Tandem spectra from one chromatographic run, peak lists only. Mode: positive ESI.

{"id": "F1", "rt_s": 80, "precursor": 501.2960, "x": [501.2936, 59.0632, 119.0857, 471.2354], "I": [100, 31, 3, 1]}

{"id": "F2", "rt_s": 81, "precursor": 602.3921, "x": [544.3393, 184.0737, 526.3259, 104.1082], "I": [100, 11, 6, 3]}

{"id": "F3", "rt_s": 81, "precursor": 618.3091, "x": [618.3058, 558.2847, 424.3449, 502.2655, 319.1944, 455.1865, 104.1086, 499.2145, 520.3435, 443.1865, 559.1754, 439.2024, 616.3074, 337.2002, 282.0402, 162.9458, 294.0334, 236.9844, 558.3282], "I": [100, 14, 13, 7, 5, 5, 3, 3, 2, 2, 1, 1, 1, 1, 1, 1, 1, 1, 1]}

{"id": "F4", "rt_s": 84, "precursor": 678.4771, "x": [678.4745, 618.3048, 661.4530, 618.1814, 558.2851, 291.2315, 133.0858, 247.2077, 535.3176, 177.1100, 617.1768, 499.2150, 502.2504, 335.2588, 483.3250, 273.2190, 455.1840, 265.1652], "I": [100, 33, 13, 8, 6, 4, 3, 2, 2, 2, 2, 1, 1, 1, 1, 1, 1, 1]}

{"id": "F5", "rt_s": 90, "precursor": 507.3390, "x": [507.3374, 490.2302, 105.0705, 496.3415, 195.0350, 366.2721, 249.1118, 370.1816, 250.1137, 459.2560, 267.1617, 184.0732, 387.2108, 106.0744, 369.1640, 293.1028, 489.2196, 119.0494, 384.1574, 365.2595], "I": [100, 45, 8, 7, 5, 5, 5, 5, 4, 3, 3, 3, 2, 2, 2, 2, 2, 2, 2, 2]}

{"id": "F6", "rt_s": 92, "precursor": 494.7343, "x": [184.0714, 477.2924, 300.2904, 477.3725, 104.1096, 453.1562, 104.1197], "I": [100, 28, 17, 14, 10, 7, 3]}

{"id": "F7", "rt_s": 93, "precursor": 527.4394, "x": [527.4393, 59.0636, 184.0699, 492.3699, 467.2036, 328.2063, 240.0906, 104.1057, 162.9525], "I": [100, 31, 6, 3, 3, 1, 1, 1, 1]}

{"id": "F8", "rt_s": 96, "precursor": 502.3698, "x": [502.3682, 485.3479, 443.2732, 359.2071, 485.2922, 291.2320, 133.0864, 361.2699, 313.2740, 247.2044, 165.0914, 484.2832, 121.0646, 399.2516, 89.0620, 189.1641, 319.2852, 209.1173, 335.2565, 104.1080, 483.7949, 184.0786], "I": [100, 37, 15, 13, 5, 5, 4, 3, 3, 3, 2, 2, 2, 2, 2, 2, 1, 1, 1, 1, 1, 1]}

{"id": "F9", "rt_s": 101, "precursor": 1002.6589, "x": [1002.6559, 991.6705, 496.3375, 518.3224, 534.2975, 459.2451, 510.3536, 754.9916, 184.0709, 104.1070], "I": [100, 28, 13, 7, 3, 2, 1, 1, 1, 1]}

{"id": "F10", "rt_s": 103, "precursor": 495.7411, "x": [184.0734, 478.3285, 104.1079, 313.2732, 124.9997, 86.0979], "I": [100, 33, 24, 7, 6, 5]}

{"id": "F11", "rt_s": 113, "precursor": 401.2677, "x": [401.2665, 281.1756, 341.1806, 289.0616, 299.1962, 240.2328, 301.1344, 85.0296, 384.2231, 342.1618, 59.0620, 217.0204, 343.2969, 59.0673, 119.0856], "I": [100, 13, 8, 4, 3, 2, 2, 1, 1, 1, 1, 1, 1, 1, 1]}

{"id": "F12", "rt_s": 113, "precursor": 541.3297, "x": [541.3298, 496.3357, 523.4293, 504.3492, 506.4288, 219.1735, 184.0764, 104.1094, 299.2638, 511.7923, 469.4092, 524.4272, 506.4509, 339.2871, 317.2690, 505.4165, 195.0358, 501.2529, 479.2033, 475.2046, 281.2570, 299.2564, 309.2806, 470.4004, 281.2425, 457.1884, 217.0142, 347.2721], "I": [100, 21, 18, 16, 14, 9, 7, 7, 4, 4, 4, 4, 4, 3, 3, 3, 3, 3, 3, 3, 3, 2, 2, 2, 2, 2, 2, 2]}

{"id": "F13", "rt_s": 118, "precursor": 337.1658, "x": [337.1665, 170.9948, 151.0967, 185.0103, 320.2905, 225.0434, 152.0983, 319.1934, 156.9765, 335.1521, 239.0582, 211.0261, 165.0201, 89.0615, 253.0761, 279.0860, 148.9902, 139.0077, 199.0307, 151.0047, 167.0345, 136.9901, 122.9747, 128.9845, 153.0189, 182.9928, 180.9830, 209.0104], "I": [100, 21, 17, 15, 13, 12, 9, 8, 8, 7, 7, 7, 6, 5, 5, 5, 5, 5, 5, 4, 4, 4, 4, 3, 3, 3, 3, 3]}

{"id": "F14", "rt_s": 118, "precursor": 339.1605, "x": [339.1646, 227.0378, 187.0067, 172.9897, 158.9758, 201.0178, 337.1523, 219.0193, 155.0183, 241.0533, 213.0215, 170.9748, 59.0630, 256.9709, 269.0816, 169.0301, 101.0570, 183.0499, 184.9954, 153.0028, 141.0016, 195.0432, 293.0846, 126.9856, 158.9975, 124.9668, 181.0337, 199.0056], "I": [100, 14, 12, 12, 12, 10, 8, 7, 7, 6, 6, 6, 6, 5, 4, 4, 4, 4, 3, 3, 3, 3, 3, 3, 3, 3, 3, 3]}

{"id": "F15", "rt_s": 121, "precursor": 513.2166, "x": [457.1496, 513.2170, 184.0742, 186.0784, 495.3491, 185.0762, 195.0340, 478.3933, 104.1096, 328.2035, 496.3981, 187.0821, 105.1121], "I": [100, 48, 16, 13, 11, 11, 6, 6, 5, 4, 4, 4, 4]}

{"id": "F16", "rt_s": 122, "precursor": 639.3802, "x": [639.3803, 579.3759, 579.4088, 594.4815, 184.0759, 185.0761, 445.3251, 511.3600, 195.0339, 523.0865, 510.3695, 579.3177, 522.3557, 445.2426, 598.1445, 586.4800, 580.3134, 579.2871, 535.1891, 445.2164, 445.3564, 184.0927, 217.0224, 598.1186, 195.0440, 542.4242, 59.0616, 519.2604], "I": [100, 67, 57, 52, 47, 43, 40, 38, 32, 27, 27, 25, 18, 15, 12, 11, 11, 11, 11, 10, 10, 10, 7, 6, 6, 6, 5, 5]}

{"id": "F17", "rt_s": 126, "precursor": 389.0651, "x": [195.0359, 116.9682, 371.0553, 389.0670, 134.9787], "I": [100, 23, 19, 8, 3]}

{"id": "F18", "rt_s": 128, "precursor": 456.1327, "x": [456.1378, 399.0770, 415.1101, 433.1183, 443.1134, 369.0694, 417.0842, 299.0224, 348.7239, 340.7179, 403.3481], "I": [100, 95, 35, 31, 21, 9, 9, 8, 3, 3, 3]}

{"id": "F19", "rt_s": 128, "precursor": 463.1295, "x": [281.0528, 223.0648, 355.0723, 371.1077, 207.0339, 149.0486, 297.0798, 267.0018, 428.3616, 297.0924, 355.0507, 341.0158, 265.0307, 265.0116, 446.2428, 131.0934], "I": [100, 84, 71, 58, 50, 26, 23, 20, 19, 16, 11, 11, 10, 7, 6, 3]}

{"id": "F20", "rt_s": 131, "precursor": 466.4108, "x": [466.4096, 239.1495, 431.3520, 403.3546, 449.3654, 413.3433, 421.3529, 385.3395, 389.3392, 279.2315, 133.0895, 89.0609, 346.2205, 395.3314, 255.2329, 326.9750, 333.2809, 343.2667, 177.1093, 431.0590, 189.1617, 415.0268, 347.2748, 271.2481, 277.2107, 207.1341, 104.1081, 259.2411], "I": [100, 20, 15, 13, 11, 8, 5, 4, 2, 2, 2, 2, 1, 1, 1, 1, 1, 1, 1, 1, 1, 1, 1, 1, 1, 1, 1, 1]}

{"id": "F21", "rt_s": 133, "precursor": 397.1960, "x": [119.0866, 315.1626, 149.0248, 231.0703, 352.3221, 135.0805, 196.1237, 263.1283, 335.2898, 296.2059, 380.3440, 356.2072, 379.3120, 150.0264, 133.0712, 380.2156, 333.1765, 175.0208, 111.0480, 172.9897, 160.9890, 128.9637, 315.1817, 211.0873, 197.1146, 186.9977, 380.3365, 91.0611], "I": [100, 24, 24, 21, 20, 17, 14, 13, 13, 12, 12, 11, 10, 9, 7, 6, 6, 5, 5, 5, 5, 5, 4, 4, 4, 4, 4, 4]}

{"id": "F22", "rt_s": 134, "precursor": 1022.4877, "x": [492.3445, 534.2751, 433.1519, 1022.4958], "I": [100, 24, 14, 5]}

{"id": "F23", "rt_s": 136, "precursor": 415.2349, "x": [295.1937, 313.2054, 355.2165, 373.2265, 119.0855, 331.2159], "I": [100, 27, 19, 5, 4, 3]}

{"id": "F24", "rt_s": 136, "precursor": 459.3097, "x": [459.3071, 279.2184, 399.2986, 297.2272, 339.2390, 417.3103, 321.2249, 357.2547, 357.2864, 317.1606, 339.2709, 399.2227, 406.3681, 399.2553, 315.2381, 417.2574, 375.2656, 417.1675, 143.0544], "I": [100, 13, 11, 7, 7, 5, 5, 4, 3, 3, 3, 2, 2, 2, 1, 1, 1, 1, 1]}

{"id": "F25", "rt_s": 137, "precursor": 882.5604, "x": [394.3521, 377.3248, 195.1228, 882.5670, 533.2834, 532.2761, 549.3044, 531.2710, 550.3148], "I": [100, 62, 31, 18, 15, 14, 6, 5, 3]}

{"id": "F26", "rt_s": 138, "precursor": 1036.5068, "x": [531.2731, 548.2973, 1036.5049, 397.1976, 119.0863], "I": [100, 39, 29, 7, 4]}

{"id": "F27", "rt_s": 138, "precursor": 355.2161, "x": [295.1941, 313.2038, 355.2197], "I": [100, 32, 13]}

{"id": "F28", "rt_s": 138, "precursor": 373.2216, "x": [373.2252, 315.1661, 295.1979, 284.2670, 356.1879, 332.1848, 172.9893, 183.0497, 333.1790, 158.9725, 356.3184, 189.0332, 356.2865, 259.1043, 356.1000, 175.0112, 313.1993, 263.2360, 355.2020, 350.2174, 187.0032, 253.1056, 160.9931, 217.0530, 201.0221, 338.2888, 313.1833, 200.9931], "I": [100, 81, 75, 33, 20, 17, 17, 16, 14, 14, 14, 12, 11, 11, 9, 9, 8, 8, 7, 7, 7, 6, 6, 6, 5, 5, 5, 4]}

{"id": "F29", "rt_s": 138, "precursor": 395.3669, "x": [378.3292, 195.1222, 313.1676, 196.1266, 354.1926, 89.0605, 133.0858, 170.9957, 331.1779, 134.0901, 173.0090, 158.9942, 156.9786, 372.2072, 185.0101, 177.1105, 90.0630, 151.0951, 178.1142, 199.0241, 311.1467, 187.0236], "I": [100, 86, 58, 54, 29, 21, 18, 14, 11, 8, 7, 7, 6, 6, 5, 5, 5, 4, 4, 3, 3, 3]}

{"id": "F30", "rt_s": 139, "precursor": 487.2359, "x": [487.2345, 235.1073, 281.0684, 217.1003, 430.0875, 429.0887, 427.0157, 445.0158, 446.1371, 446.1157, 430.1082, 464.1327, 427.0077, 452.3814, 474.1377, 427.2935, 151.0482, 232.9821, 341.3093, 337.1930, 474.1192], "I": [100, 20, 18, 15, 7, 7, 6, 5, 4, 4, 4, 3, 3, 3, 2, 2, 2, 2, 2, 1, 1]}

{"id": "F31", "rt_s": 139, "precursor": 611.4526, "x": [295.1943, 551.4327, 576.4695, 594.4777, 313.2052, 611.4589, 558.4567, 279.2328, 280.2338, 355.2153, 569.4498, 404.3559, 522.4254, 540.4460, 403.3532, 314.2456, 593.4533, 331.2118, 558.4802, 296.2329, 277.2177, 355.2350, 491.2245], "I": [100, 91, 44, 38, 32, 17, 15, 13, 11, 11, 10, 8, 5, 5, 4, 4, 4, 4, 4, 4, 3, 3, 3]}

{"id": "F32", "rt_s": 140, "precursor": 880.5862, "x": [531.2729, 548.2996, 350.3224, 333.2970, 397.2008, 863.6108, 820.5560, 119.0853, 151.0955, 411.1824, 546.3519, 524.3630], "I": [100, 46, 10, 8, 8, 7, 7, 5, 5, 4, 4, 3]}

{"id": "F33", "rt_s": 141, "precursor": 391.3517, "x": [391.3545, 59.0629, 149.0228, 328.2675, 374.1991, 167.0354, 356.2905, 197.0402, 177.0826, 331.0461, 356.2169, 196.0406, 286.2169, 356.0689, 207.1008, 217.0203, 373.2240, 373.0659, 116.9735], "I": [100, 68, 36, 11, 9, 7, 6, 5, 5, 4, 4, 4, 4, 4, 3, 2, 2, 2, 2]}

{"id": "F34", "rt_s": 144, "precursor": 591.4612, "x": [591.4564, 59.0625, 533.3464, 339.2516, 573.4398, 471.1582, 556.4365, 355.2841, 427.0001, 574.4474, 402.3416, 538.4150, 531.2078, 531.3890, 311.2171, 589.5825, 574.4711, 574.4991, 538.4314, 533.3804, 443.3409, 59.0858, 489.3965, 195.0356, 386.3340, 60.0657], "I": [100, 14, 7, 7, 6, 4, 4, 3, 3, 3, 2, 2, 2, 2, 2, 1, 1, 1, 1, 1, 1, 1, 1, 1, 1, 1]}

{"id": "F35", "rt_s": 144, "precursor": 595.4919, "x": [577.4817, 595.4884, 559.4697, 560.4747, 401.1917, 435.3476, 279.2314, 578.4752, 542.4673, 391.3506, 421.3699, 417.3428, 523.4612, 391.3678, 277.2141, 401.3401, 537.3610, 535.1683, 405.3778, 403.3636, 578.4937, 535.1949, 195.0388, 291.2325, 281.2480, 542.4423, 185.1180, 263.2395], "I": [100, 70, 61, 53, 18, 18, 11, 10, 10, 7, 7, 6, 6, 6, 6, 5, 5, 5, 4, 4, 4, 4, 4, 4, 4, 4, 4, 4]}

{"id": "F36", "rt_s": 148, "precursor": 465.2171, "x": [331.1470, 235.1484, 220.1243, 465.2195, 223.1491, 237.1642, 281.1108, 225.0680, 251.1417, 313.1339, 119.0851, 197.0723, 131.0859, 299.1171, 234.1377], "I": [100, 97, 45, 23, 19, 19, 8, 8, 6, 6, 5, 5, 4, 3, 3]}

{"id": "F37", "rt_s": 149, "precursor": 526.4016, "x": [184.0739, 508.3667, 185.0767, 186.0780, 104.1082, 105.1122, 343.3114, 125.0007, 86.0978, 524.6948, 506.3640], "I": [100, 65, 40, 29, 26, 9, 6, 6, 5, 5, 3]}

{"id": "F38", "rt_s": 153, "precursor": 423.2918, "x": [322.2142, 282.1654, 423.2931, 321.2111, 323.2275, 184.0737, 340.2255, 382.2357, 405.3712, 149.0287, 291.1701, 324.2289, 273.1595, 240.0977, 296.0553, 112.9926, 339.2190, 195.0367, 192.9579, 162.9448, 104.1084, 341.2364, 195.1269], "I": [100, 85, 81, 31, 21, 21, 21, 17, 14, 10, 10, 8, 8, 7, 6, 6, 5, 5, 5, 4, 4, 3, 3]}

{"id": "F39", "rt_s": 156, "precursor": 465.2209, "x": [235.1488, 331.1482, 220.1260, 237.1638, 465.2238, 223.1484, 281.1093, 313.1357, 195.0331, 205.0986, 208.1254, 197.0757, 131.0872, 225.0679, 119.0861, 361.2002, 147.0826, 251.1429, 299.1205, 447.2968], "I": [100, 75, 33, 25, 20, 17, 11, 8, 7, 6, 6, 5, 5, 5, 5, 4, 4, 3, 3, 3]}

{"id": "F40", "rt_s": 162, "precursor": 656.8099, "x": [639.3116, 583.2484, 637.3041, 640.3123, 581.2412, 527.1876, 582.2454, 656.8090, 526.1833, 584.2497, 654.3322, 638.3071], "I": [100, 39, 28, 14, 10, 10, 9, 7, 5, 4, 4, 4]}

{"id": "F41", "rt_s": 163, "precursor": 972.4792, "x": [637.3033, 654.3309, 581.2422, 972.4814, 638.3094], "I": [100, 33, 19, 18, 7]}

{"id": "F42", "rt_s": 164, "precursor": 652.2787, "x": [635.2905, 579.2318, 184.0737], "I": [100, 7, 5]}

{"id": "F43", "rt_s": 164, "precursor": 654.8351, "x": [637.3009, 638.3061, 581.2397, 582.2441, 525.1790, 526.1825, 337.0230, 393.0857, 469.1164], "I": [100, 92, 73, 33, 24, 9, 8, 8, 5]}

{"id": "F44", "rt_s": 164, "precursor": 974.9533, "x": [637.3039, 659.2868, 974.9570, 638.3068, 654.3302, 639.3120, 581.2418, 640.3102, 655.3348, 966.4374, 660.2822, 656.3344, 582.2503], "I": [100, 73, 68, 22, 18, 17, 15, 10, 7, 5, 4, 4, 3]}

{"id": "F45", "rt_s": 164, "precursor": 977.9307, "x": [977.9373, 659.2857, 660.2856, 581.2288, 695.3564], "I": [100, 91, 36, 3, 3]}

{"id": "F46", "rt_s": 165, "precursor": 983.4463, "x": [637.3063, 675.2599, 983.4505, 676.2626, 638.3056, 655.3386, 654.3237, 654.3447, 582.2472, 581.2338, 639.2977], "I": [100, 100, 63, 46, 44, 14, 13, 12, 11, 10, 5]}

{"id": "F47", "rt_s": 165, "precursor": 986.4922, "x": [637.3022, 682.3598, 986.4962, 654.3305, 581.2414, 638.3012, 683.3691, 675.2617, 659.2845, 660.2864, 655.3323], "I": [100, 90, 24, 17, 16, 4, 4, 4, 4, 3, 3]}

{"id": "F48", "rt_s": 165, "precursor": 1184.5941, "x": [531.2739, 1184.5953, 637.3037, 548.2988, 397.2008, 654.3300], "I": [100, 37, 10, 8, 5, 4]}

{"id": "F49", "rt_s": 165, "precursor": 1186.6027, "x": [532.2760, 1186.6001, 531.2721, 533.2808, 638.3090, 637.3023, 549.3028, 639.3105, 550.3085, 550.3862, 655.3303, 397.2020, 398.2029, 548.2988, 119.0851], "I": [100, 97, 67, 57, 13, 10, 9, 8, 6, 6, 5, 5, 5, 4, 4]}

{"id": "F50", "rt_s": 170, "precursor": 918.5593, "x": [637.3076, 531.2887, 581.2610, 581.2311, 531.2646, 548.2868, 282.2788, 525.1828, 397.2050, 386.2830], "I": [100, 24, 16, 15, 10, 8, 6, 5, 5, 5]}

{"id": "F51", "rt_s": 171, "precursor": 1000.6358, "x": [364.3420, 347.3166, 151.0970, 1000.6254, 637.3016, 581.2420, 531.2637], "I": [100, 58, 35, 18, 5, 4, 3]}

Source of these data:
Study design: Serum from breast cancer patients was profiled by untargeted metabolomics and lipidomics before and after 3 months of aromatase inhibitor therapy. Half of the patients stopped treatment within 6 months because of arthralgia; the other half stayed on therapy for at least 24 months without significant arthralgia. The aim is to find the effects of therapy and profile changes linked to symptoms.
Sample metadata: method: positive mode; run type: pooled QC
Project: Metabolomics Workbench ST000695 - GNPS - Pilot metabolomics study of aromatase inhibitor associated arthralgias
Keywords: Metabolomics Workbench, ST000695, MS analysis
